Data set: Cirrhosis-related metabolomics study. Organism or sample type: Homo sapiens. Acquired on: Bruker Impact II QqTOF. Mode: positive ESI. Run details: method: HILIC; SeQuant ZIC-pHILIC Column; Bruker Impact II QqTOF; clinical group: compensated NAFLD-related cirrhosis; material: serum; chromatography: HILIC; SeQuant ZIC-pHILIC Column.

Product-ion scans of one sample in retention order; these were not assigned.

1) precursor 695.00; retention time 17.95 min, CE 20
strong (>30%): 530.99 515.01 448.99 433.01 366.98 284.98 269.01
medium (5-30%): 694.99 612.99 532.00 351.01

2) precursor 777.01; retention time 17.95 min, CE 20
strong (>30%): 777.00 612.99 530.99 515.02 448.99 433.01 284.98 269.00
medium (5-30%): 501.00 366.98

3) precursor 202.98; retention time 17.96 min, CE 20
strong (>30%): 120.97 105.00

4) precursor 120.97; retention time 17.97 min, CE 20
strong (>30%): 81.04

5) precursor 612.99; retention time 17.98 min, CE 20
strong (>30%): 530.99 448.99 284.98 269.01
medium (5-30%): 612.99 532.00 515.02 450.99 433.01 366.98 286.98 285.98 202.98 187.00 120.97 105.00
weak (<5%): 449.99

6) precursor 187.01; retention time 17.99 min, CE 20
strong (>30%): 105.00
weak (<5%): 106.00

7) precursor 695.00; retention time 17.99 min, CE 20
strong (>30%): 530.99 448.99 284.98 269.01
medium (5-30%): 695.00 612.99 532.99 531.99 515.02 449.99 433.01 366.98 286.98 285.98 202.98

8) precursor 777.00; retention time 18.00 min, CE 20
strong (>30%): 777.00 612.99 530.99 515.02 448.99 433.01 284.98 269.00
medium (5-30%): 695.00 614.00 532.99 532.00 449.99 366.98

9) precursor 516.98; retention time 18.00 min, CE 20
strong (>30%): 433.01 269.00 187.00 105.00
medium (5-30%): 515.01 351.01 270.01
weak (<5%): 434.02 284.98 202.98 188.00 120.97

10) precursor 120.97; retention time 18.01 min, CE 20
strong (>30%): 81.03

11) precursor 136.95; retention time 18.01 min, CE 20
strong (>30%): 81.04

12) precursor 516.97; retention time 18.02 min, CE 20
strong (>30%): 433.01 269.01 187.00 105.00
medium (5-30%): 515.01 351.01 270.01
weak (<5%): 434.02 284.98 270.96 202.98 188.01 120.97

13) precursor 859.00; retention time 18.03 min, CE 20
strong (>30%): 859.00 694.99 530.99 515.02 448.99
medium (5-30%): 696.00 613.00 433.02 366.98 284.98 269.01

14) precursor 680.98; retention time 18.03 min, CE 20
strong (>30%): 515.02 433.01 269.01
medium (5-30%): 679.02 597.02 530.99 516.97 516.02 448.99 434.02 351.01 284.98 270.01 187.00
weak (<5%): 680.98 517.02 501.00 434.97 366.98 270.96 202.98 105.00

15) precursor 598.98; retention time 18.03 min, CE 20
strong (>30%): 515.02 433.01 269.01
medium (5-30%): 597.02 434.02 351.01 284.98 270.01 187.00 105.00
weak (<5%): 516.98 516.02 448.99 434.97 270.96 202.98 120.97

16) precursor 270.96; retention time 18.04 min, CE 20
strong (>30%): 105.00
medium (5-30%): 187.00
weak (<5%): 106.00

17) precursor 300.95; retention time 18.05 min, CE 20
strong (>30%): 136.95
medium (5-30%): 138.94

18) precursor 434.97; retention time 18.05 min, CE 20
strong (>30%): 269.00 187.00 105.00
medium (5-30%): 270.01
weak (<5%): 284.98 270.96 202.97 188.00 120.97 106.00

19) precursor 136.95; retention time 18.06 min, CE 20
strong (>30%): 81.03

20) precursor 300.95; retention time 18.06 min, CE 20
strong (>30%): 136.95
medium (5-30%): 138.94
weak (<5%): 120.97

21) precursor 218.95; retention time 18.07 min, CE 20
strong (>30%): 136.95
medium (5-30%): 138.94

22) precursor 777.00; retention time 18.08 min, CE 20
strong (>30%): 777.00 612.99 530.99 448.99 433.01 366.98 284.98 269.00
medium (5-30%): 695.00 614.95 614.00 597.02 546.96 531.99 515.02 464.96 449.99 300.95

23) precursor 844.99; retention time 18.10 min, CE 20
strong (>30%): 843.03 530.99 515.02 433.01
medium (5-30%): 845.00 680.98 679.02 597.02 516.97 516.02 448.98 434.97 351.01 284.98 269.00

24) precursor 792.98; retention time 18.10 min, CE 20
strong (>30%): 792.98 710.97 628.97 613.00 546.96 530.99 464.96 448.99 382.96 300.95 284.98
medium (5-30%): 694.99 433.01 366.98

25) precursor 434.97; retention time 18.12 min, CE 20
strong (>30%): 269.01 187.00 105.00
medium (5-30%): 284.98 270.96 202.98 120.97
weak (<5%): 351.01 270.01 188.00 106.96 106.00

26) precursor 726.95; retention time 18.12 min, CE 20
strong (>30%): 562.94 546.97 464.96 448.98 433.01 382.96 300.95 284.98 269.01

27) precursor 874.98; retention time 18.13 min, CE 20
strong (>30%): 874.98 710.97 546.96 530.99 464.96 448.99 300.95 284.98

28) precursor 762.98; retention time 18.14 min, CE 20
strong (>30%): 597.02 515.02 433.01 284.98 269.00
medium (5-30%): 762.99 761.03 679.02 613.00 598.98 530.99 516.98 448.99 434.97 434.02 351.01 300.95 270.96

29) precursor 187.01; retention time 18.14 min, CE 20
strong (>30%): 105.00
weak (<5%): 106.00

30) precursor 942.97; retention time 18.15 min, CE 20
strong (>30%): 941.00 612.99 546.96 530.99 448.99

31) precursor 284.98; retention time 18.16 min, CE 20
strong (>30%): 120.97
medium (5-30%): 202.98 122.97 105.00
weak (<5%): 136.95 122.93

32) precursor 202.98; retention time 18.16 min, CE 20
strong (>30%): 120.97
medium (5-30%): 122.93 105.00

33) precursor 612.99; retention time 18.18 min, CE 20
strong (>30%): 448.99 284.98
medium (5-30%): 612.99 532.95 530.99 515.02 464.96 450.99 450.95 449.99 433.01 366.98 300.95 286.98 286.94 285.98 270.96 269.01 202.97 187.00 136.95 120.97
weak (<5%): 531.99 516.98 434.97 218.95

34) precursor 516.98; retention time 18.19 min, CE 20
strong (>30%): 433.01 269.01 187.00 105.00
medium (5-30%): 515.02 434.97 351.01 284.98 270.96 270.01 202.98 136.94 120.97
weak (<5%): 448.99 434.01 366.99 352.97 254.99 188.01

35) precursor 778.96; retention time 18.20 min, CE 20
strong (>30%): 613.00 530.99 464.96 448.99 300.95 284.98
medium (5-30%): 777.01 695.00 546.96 532.95 515.02 450.95 434.97 433.01 366.98

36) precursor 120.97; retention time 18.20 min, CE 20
strong (>30%): 81.03

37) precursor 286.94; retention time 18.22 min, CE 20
strong (>30%): 120.97
medium (5-30%): 202.98 136.95 122.97 122.93 105.00

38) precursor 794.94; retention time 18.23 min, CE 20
strong (>30%): 792.98 630.93 628.97 546.96 530.99 480.93 464.96 450.95 448.99 382.96 300.95 284.98

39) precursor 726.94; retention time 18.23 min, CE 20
strong (>30%): 562.94 546.97 464.96 382.96 316.93 300.95 284.98
medium (5-30%): 218.95 136.95

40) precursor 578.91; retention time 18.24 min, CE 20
strong (>30%): 316.93 300.95 284.98 269.01 218.95 136.95
medium (5-30%): 480.93 448.99 398.93
